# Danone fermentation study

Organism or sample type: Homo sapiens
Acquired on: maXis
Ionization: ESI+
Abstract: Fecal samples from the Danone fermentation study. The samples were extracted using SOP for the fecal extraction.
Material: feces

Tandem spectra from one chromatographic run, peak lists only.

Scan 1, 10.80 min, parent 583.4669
strong (>30%): 583.4637
medium (5-30%): 165.0537 210.1268 559.3749 580.4771 581.5150
weak (<5%): 142.9397 151.1134 200.1805 244.1304 264.1840 269.0031 296.3344 303.2282 339.1613 343.2040 487.3065 509.2742 516.3573 539.4156 568.4750 575.1317 579.4865 580.5527 580.9761 581.1343 581.4034

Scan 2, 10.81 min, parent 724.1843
strong (>30%): 244.1667 283.2597 284.2671 685.4322 720.6281 721.6353 722.6013 724.1829
medium (5-30%): 117.0898 139.0757 175.1338 229.1408 233.1766 302.2235 306.2048 411.2526 447.2890 686.4382 720.8647 721.5078

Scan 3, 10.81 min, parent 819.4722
strong (>30%): 325.2084 403.2553 683.4955 684.5063 815.5354 815.5685 815.6264 816.0475 816.5690 817.5752
medium (5-30%): 87.0414 117.0915 159.1445 233.1753 306.2155 409.2469 427.9858 621.4084 679.4578 685.5261 778.7622 817.4011

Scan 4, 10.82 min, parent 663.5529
strong (>30%): 663.5545
medium (5-30%): 319.1873 660.5043 661.4477 661.5085
weak (<5%): 81.0341 87.0385 117.0907 203.1182 225.1665 241.9202 251.0378 280.1492 320.1985 325.1972 337.0915 411.2856 414.9240 472.3853 494.9897 495.2579 606.2175 631.4403 637.4251 644.9461 659.6359 660.1395 661.8029

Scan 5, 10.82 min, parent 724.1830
strong (>30%): 87.0439 283.2637 685.4349 686.4325 724.1835
medium (5-30%): 81.0303 99.0764 233.1741 273.1871 305.8698 503.3165 621.4399 640.4402 721.4999 721.5603 721.6364 722.5185 722.5848

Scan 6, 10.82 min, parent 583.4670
strong (>30%): 583.4670
medium (5-30%): 184.8922 209.1508 242.2623 243.2955 267.1683 282.2949 301.2110 302.2359 310.3137 337.1022 365.1268 446.1667 559.3702 565.4322 580.5004 580.9937 581.1877 581.2907 581.4696
weak (<5%): 243.1561 298.3177 328.2312 366.1428 540.9816 580.3597 580.6390 581.3943

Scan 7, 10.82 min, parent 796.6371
strong (>30%): 793.4902 796.6357
medium (5-30%): 486.2929 794.5002
weak (<5%): 81.0295 175.1298 189.1283 312.2209 364.2492 382.2851 383.2088 445.2896 485.2846 495.3276 497.3322 513.3434 563.3755 585.4612 637.2073 661.4417 683.4904 747.4907 748.5024 753.8646 793.0112 793.0660 793.6024 793.6485

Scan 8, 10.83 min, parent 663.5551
strong (>30%): 663.5517
medium (5-30%): 661.4545 661.5373
weak (<5%): 87.0465 101.0711 106.9501 177.1269 229.1477 253.1512 267.1859 311.2893 319.1958 320.1522 320.1914 331.2295 337.1028 339.1868 368.9689 377.3181 412.2169 420.1636 446.0403 598.0247 635.1088 660.5067 661.7838 661.9385

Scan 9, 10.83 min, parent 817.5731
strong (>30%): 683.5020 814.5347 815.0338 815.5527 816.0341 817.5732
medium (5-30%): 87.0454 101.0664 101.0953 115.0790 175.1318 186.1264 233.1736 258.1653 325.2170 331.2115 380.2363 403.2614 438.2774 603.4167 670.4543 684.5016 777.5379 791.5290 813.6553 814.4110 814.6451 815.6638

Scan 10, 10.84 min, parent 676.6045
strong (>30%): 283.2640 337.1040 365.1372 676.6071
medium (5-30%): 284.2681 337.0682 338.1005 366.1368 631.4015 673.5348
weak (<5%): 81.0279 142.9386 149.9690 191.0290 281.8609 283.1556 293.1976 313.2004 371.2428 384.1514 430.7813 439.2002 492.0651 529.3838 607.4738 619.5120 632.3997 674.4973

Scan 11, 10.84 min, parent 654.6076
strong (>30%): 337.1070 338.1111
medium (5-30%): 262.2557 280.2673 309.2779 339.1135 583.4657 584.4644 585.4807 613.8763 635.3536 636.5657 636.6166 651.4385 651.5172 651.6556 651.7133 652.4691 654.6079
weak (<5%): 86.0600 135.0871 298.2800 352.2525 371.2296 533.4030 539.4653 638.2984 652.2045

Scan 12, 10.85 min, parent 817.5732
strong (>30%): 814.5380 815.0394 815.5729 817.5759
medium (5-30%): 117.0894 157.1204 175.1328 244.1716 325.2123 351.2352 409.2802 452.2877 467.2363 467.3057 677.5964 683.5015 684.5076 737.5170 747.5832 748.6422 795.5596 813.5768 813.6300 814.6484 814.9580 815.5422 815.6450 816.0665

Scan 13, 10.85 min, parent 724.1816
strong (>30%): 117.0907 215.1484 247.8304 283.2644 284.2679 685.4413 720.5121 720.6321 721.5731 721.6341 724.1811
medium (5-30%): 175.1350 186.1269 385.2454 439.2651 505.3317 621.4127 686.4365 721.4908

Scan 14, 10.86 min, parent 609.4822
strong (>30%): 327.2287 609.4832
medium (5-30%): 164.9229 243.1325 259.8467 283.2702 301.7158 310.2947 328.2356 337.1175 606.3957 607.9209
weak (<5%): 87.0419 101.0737 226.9505 262.2505 291.2183 329.2219 340.3036 349.2979 493.6926 525.9723 592.6007 606.5319 607.7617

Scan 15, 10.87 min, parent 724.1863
strong (>30%): 87.0435 117.0903 283.2640 302.2063 685.4354 686.4509 720.6252 721.5193 721.5717 721.6472
medium (5-30%): 81.0310 99.0809 175.1342 186.1223 233.1841 305.8699 325.2221 496.3315 721.4351 721.8422 722.1832

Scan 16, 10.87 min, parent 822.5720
strong (>30%): 822.5718
medium (5-30%): 683.4905 795.5579 818.5784 819.4714 819.5828 820.2421 820.4751 820.5789 820.9055 821.0516
weak (<5%): 87.0454 99.0836 117.0904 273.1867 283.2612 331.7359 403.2669 467.8069 554.3592 612.4166 621.4061 684.4894 737.5346 786.0127 818.6771 819.5273 820.6535

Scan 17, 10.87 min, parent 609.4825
strong (>30%): 327.2275 609.4816
medium (5-30%): 328.2317
weak (<5%): 82.0661 87.0418 150.9561 164.9234 165.9127 203.1302 284.2960 291.1514 295.8466 319.2153 325.3329 329.2328 340.3268 341.1033 351.2609 353.1174 365.1394 484.1748 568.9744 588.3779 602.1744 606.3871 606.5308 607.4689 607.9202

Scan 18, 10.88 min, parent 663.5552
strong (>30%): 663.5527
medium (5-30%): 87.0453 661.4426 661.7855
weak (<5%): 142.9360 175.1309 186.1291 258.1305 267.1765 310.2757 311.2912 312.1898 319.1809 327.2190 355.2250 428.4053 515.3090 583.4573 609.4892 660.5032 660.7617 661.3724 661.5549

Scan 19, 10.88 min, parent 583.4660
strong (>30%): 327.2263 583.4669
medium (5-30%): 265.2513 301.2117 328.2274 581.3854
weak (<5%): 142.9360 143.1065 175.1319 223.0927 235.9739 245.0763 265.2199 266.2572 283.2538 318.1186 319.1061 321.2433 327.1159 347.7021 540.3046 576.1970 580.3402 580.3804 580.4935 581.2635 581.2994 581.5303

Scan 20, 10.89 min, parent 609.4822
strong (>30%): 327.2258 609.4819
medium (5-30%): 328.2283
weak (<5%): 164.9224 200.1234 210.9311 243.1286 329.2272 606.4169 606.5750 607.5004

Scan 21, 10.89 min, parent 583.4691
strong (>30%): 301.2116 327.2266 583.4647
medium (5-30%): 265.2538 284.2620 305.2466 328.2354 581.5059
weak (<5%): 87.0427 124.1174 146.8844 163.1493 167.1480 204.9923 226.1198 267.1531 283.2646 286.0857 302.2055 305.2108 328.1861 329.1890 329.2296 395.3648 397.2195 447.9870 462.4083 580.0834

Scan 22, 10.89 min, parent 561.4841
strong (>30%): 559.3802 559.5175 561.4844
medium (5-30%): 247.2482 265.2561 279.2341 515.3192 559.4489
weak (<5%): 127.1135 139.1123 164.0774 168.0770 282.2626 282.2851 283.2640 305.2446 320.3019 365.1093 410.4108 411.2862 457.3154 515.2076 515.4089 528.5000 551.5518 559.2624 559.3022 559.8637

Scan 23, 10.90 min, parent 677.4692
strong (>30%): 283.2639 327.2281 337.1020 365.1354 609.4810
medium (5-30%): 284.2677 328.2273 366.1427 367.1372 425.3178 573.3585 610.4775 611.4720 631.4055 663.4579 674.5527 675.4375 675.4695 675.9346 677.4679
weak (<5%): 85.8709 143.1088 155.0867 164.9215 283.2057 521.1268 583.4059 674.6867

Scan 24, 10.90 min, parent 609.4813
strong (>30%): 327.2270 609.4817
medium (5-30%): 328.2348
weak (<5%): 327.1270 329.2304 606.3914 607.5184

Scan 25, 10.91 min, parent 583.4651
strong (>30%): 301.2101 327.2268 583.4651
medium (5-30%): 247.2418 283.2611 328.2289 329.2265
weak (<5%): 111.0800 129.0906 200.1268 255.2372 258.1680 265.2501 285.1166 299.1944 300.1581 303.2191 312.2978 345.0314 359.2013 389.2368 446.9816 579.6380 580.5313 580.9136 581.2784 581.3544 581.4993

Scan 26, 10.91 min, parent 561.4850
strong (>30%): 559.3782 559.5142 561.4847
medium (5-30%): 90.9744 247.2366 282.2802 283.2654 515.3172 529.4879 559.8700
weak (<5%): 139.1189 165.1394 171.1382 175.1362 183.0596 191.1763 207.1289 264.8242 265.2554 308.2988 310.3159 328.2081 457.2888 458.2835 461.4892 536.7534 559.0950 559.2780

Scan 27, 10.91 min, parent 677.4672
strong (>30%): 283.2632 327.2249 337.1012 365.1360 366.1401 609.4798 677.4614
medium (5-30%): 118.0873 142.9398 183.0654 284.2682 328.2329 338.1068 365.0888 477.3964 480.4905 495.2605 586.9704 607.4081 609.3551 609.4240 610.4954 631.4001 665.7870 675.4363 675.5642 675.9573
weak (<5%): 178.1122

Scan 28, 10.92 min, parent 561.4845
strong (>30%): 559.3814 559.5179 561.4826
medium (5-30%): 97.1035 265.2556 312.1506 515.3177 559.3128
weak (<5%): 101.0954 111.1110 123.1213 125.0956 167.1484 177.1605 197.0176 216.1708 218.9093 260.1499 263.1163 279.2404 305.2052 306.1548 355.6554 422.9768 488.2073 509.2759 558.5179 559.2745

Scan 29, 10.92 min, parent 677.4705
strong (>30%): 327.2286 337.1040 365.1362 609.4829
medium (5-30%): 283.2614 284.2668 328.2335 338.1127 366.1379 610.4885 631.3983 675.4580 677.4752
weak (<5%): 199.0266 304.2233 327.1754 329.2262 365.0873 382.2418 387.4170 388.2675 437.2840 462.0906 570.7095 610.5910 611.4993 675.5472 675.9363

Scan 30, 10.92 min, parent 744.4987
strong (>30%): 327.2296 742.8487 744.4963
medium (5-30%): 87.0449 164.9185 193.7860 257.8391 287.1897 309.2749 310.2778 315.2087 359.2068 487.3162 609.4865 610.4944 677.4690 703.5303 721.9749 725.4951 725.8253 726.1677 726.4919 740.5764 741.1930 741.4782 741.5661 741.6304 742.4998

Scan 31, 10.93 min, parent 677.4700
strong (>30%): 283.2635 327.2245 337.1052 365.1379 366.1397 609.4835
medium (5-30%): 142.9413 284.2672 328.2363 338.1161 609.4276 610.4862 611.4932 631.3955 663.4670 675.4409 675.4976 675.9467 677.4667
weak (<5%): 141.1365 214.1210 367.1382 439.2134 563.3538 583.4667 641.9516 659.6389 670.4551

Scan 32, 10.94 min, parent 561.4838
strong (>30%): 559.3831 559.5167 561.4880
medium (5-30%): 247.2408 265.2550 283.2573 516.3308
weak (<5%): 90.9759 95.0847 101.0720 111.1169 117.0891 121.1001 261.0199 282.2539 282.2851 309.3339 397.1601 425.2170 457.2815 467.4130 515.3083 519.0047 558.0139 558.5295 558.9534 559.2927 559.8884

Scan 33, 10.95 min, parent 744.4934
strong (>30%): 742.8412 744.4974
medium (5-30%): 87.0435 117.0892 175.1334 229.1454 309.2803 327.2264 401.2297 609.4791 610.4848 703.5312 725.4957 725.8250 741.5584 742.5051 742.5717
weak (<5%): 375.2620 726.1738 728.4851 741.4775

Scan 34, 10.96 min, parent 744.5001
strong (>30%): 742.8492 744.4955
medium (5-30%): 87.0444 203.1275 229.1442 401.2368 609.4774 703.5286 725.8315 741.5724 741.9918 742.5158
weak (<5%): 81.0312 200.1208 276.8454 309.2767 317.2057 417.2442 610.4920 726.1647 728.8419 741.1965 741.4833 741.8630

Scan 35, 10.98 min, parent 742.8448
strong (>30%): 87.0454 609.4917 742.8485
medium (5-30%): 81.0319 145.0869 233.1754 287.1778 309.2800 316.7097 327.2274 359.2001 401.2292 597.4083 695.6210 739.5997 740.4954 740.8525

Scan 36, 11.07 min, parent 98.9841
strong (>30%): 98.9841
medium (5-30%): 88.0047 97.0106
weak (<5%): 79.9942 80.9720 87.0497 89.0036 92.9495 96.0077

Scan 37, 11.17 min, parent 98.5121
strong (>30%): 87.0037 96.0099
medium (5-30%): 88.0086 90.9474 97.0112
weak (<5%): 74.9536 77.9988 80.9726 85.0028 86.0081 89.9389 92.9998 94.0052

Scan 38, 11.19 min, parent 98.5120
strong (>30%): 87.0039 96.0087
medium (5-30%): 77.9983 86.0063 88.0025 90.9483 95.0088 97.0086
weak (<5%): 77.0049 78.0582 79.0003 80.9747 82.9949 87.1055 88.9479 93.9487

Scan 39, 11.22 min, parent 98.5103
strong (>30%): 87.0042 96.0099
medium (5-30%): 77.9970 88.0051 90.9478 95.0125 97.0090
weak (<5%): 80.9748 86.0072 87.0793 96.1346

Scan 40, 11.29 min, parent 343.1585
strong (>30%): 105.0333 163.0753
medium (5-30%): 164.0570 164.0779 235.8495 260.8076 263.8466 271.0468 286.8701 288.9067 294.3573 294.8979 295.8528 296.8315 296.8632 298.3698 316.0020 316.8649 317.3106 319.8684 320.3429 322.8116 322.9088 324.8518 327.1187 328.3588 336.8234 336.8607

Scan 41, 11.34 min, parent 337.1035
strong (>30%): 337.1049
medium (5-30%): 312.8380 330.8478 331.8450
weak (<5%): 98.9821 133.9774 216.9094 232.8645 233.9190 250.8802 267.8924 283.2552 286.3584 291.9998 292.8473 293.8804 294.8242 294.8451 296.8652 301.1330 303.3757 309.8606 313.3716 314.8766 315.3743 321.8746 332.8458 332.8853

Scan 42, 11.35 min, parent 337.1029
strong (>30%): 337.1055
medium (5-30%): 98.9856 312.8392 330.8463
weak (<5%): 116.9965 118.9218 222.9059 240.8412 242.8682 249.8701 250.8810 252.8975 252.9248 268.8852 276.8715 288.8508 288.8788 291.8776 291.9074 300.8770 303.8566 306.8733 309.8428 314.8748 317.8606 329.8723 332.8470 332.8888

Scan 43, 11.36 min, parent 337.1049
strong (>30%): 337.1048
medium (5-30%): 98.9823 330.8462
weak (<5%): 111.1131 118.9226 151.9943 162.9720 176.9763 190.8997 232.8723 250.8826 268.1100 272.8551 272.8901 275.8699 278.8585 285.8947 292.2609 295.8672 296.9841 305.3755 305.8852 309.8960 310.3790 312.8346 314.8759 316.8998 332.8484

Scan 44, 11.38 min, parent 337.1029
strong (>30%): 337.1052
medium (5-30%): 330.8468
weak (<5%): 98.9847 130.1610 250.8819 258.9120 267.0557 270.8994 275.8756 280.8628 281.0328 282.9163 287.8943 294.8186 295.3570 295.8558 297.8929 298.1255 305.8795 311.8646 312.8322 313.2215 314.8420 314.8741 320.3510 331.3220 332.8876 335.1663

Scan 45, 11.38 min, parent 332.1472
strong (>30%): 149.0596
medium (5-30%): 105.0321 150.0650 268.8882
weak (<5%): 97.0283 133.0940 188.9249 250.8800 266.8947 270.9298 297.8637 308.3815

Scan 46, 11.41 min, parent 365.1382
strong (>30%): 365.1358
medium (5-30%): 326.8963
weak (<5%): 121.0189 163.0784 199.1516 212.9869 238.9972 249.8654 273.8776 278.8960 287.8575 295.8850 302.8515 317.8246 319.3426 321.9712 323.8848 327.8561 328.8904 334.7616 334.8804 336.8403 341.8775 341.9086 363.2519

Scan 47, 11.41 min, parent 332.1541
strong (>30%): 149.0598
medium (5-30%): 105.0323 150.0656 268.8907
weak (<5%): 95.0521 149.0327 151.0605 180.8909 180.9132 181.9657 211.9385 222.8990 279.2392 286.8995 289.8390 291.9077 298.8628 307.3561 308.8941

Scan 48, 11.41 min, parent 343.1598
strong (>30%): 105.0344 163.0749
medium (5-30%): 164.0768 218.8526 286.9038 299.1339 327.8664
weak (<5%): 77.0283 95.0483 150.9841 162.9651 163.8828 245.8827 256.9437 259.9456 265.0208 300.8940 301.1261 306.3678 307.8435 311.8770 317.9138 318.9057 319.0378 329.8600 335.1919 339.8633 341.2632

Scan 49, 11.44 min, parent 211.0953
strong (>30%): 105.0329 149.0593
medium (5-30%): 84.9593 97.9679 123.0462 135.1154 150.0660 174.9559 181.9445 182.9984 188.9226 190.9577 193.9335 204.9661 208.9341

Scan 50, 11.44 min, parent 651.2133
strong (>30%): 337.1038
medium (5-30%): 127.0413 149.0575 246.0414 278.8510 338.1110 372.0728 390.8593 410.8618 471.7274 474.7041 492.6580 506.7534 512.0055 512.9265 524.7131 532.9412 566.6829 579.2009 586.9750 594.2139 594.3729 600.7453 609.1873 622.5184 629.7473 636.6716 643.6899

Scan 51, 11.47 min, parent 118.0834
strong (>30%): 118.0860
medium (5-30%): 74.9539 94.9407 106.0196
weak (<5%): 101.0620
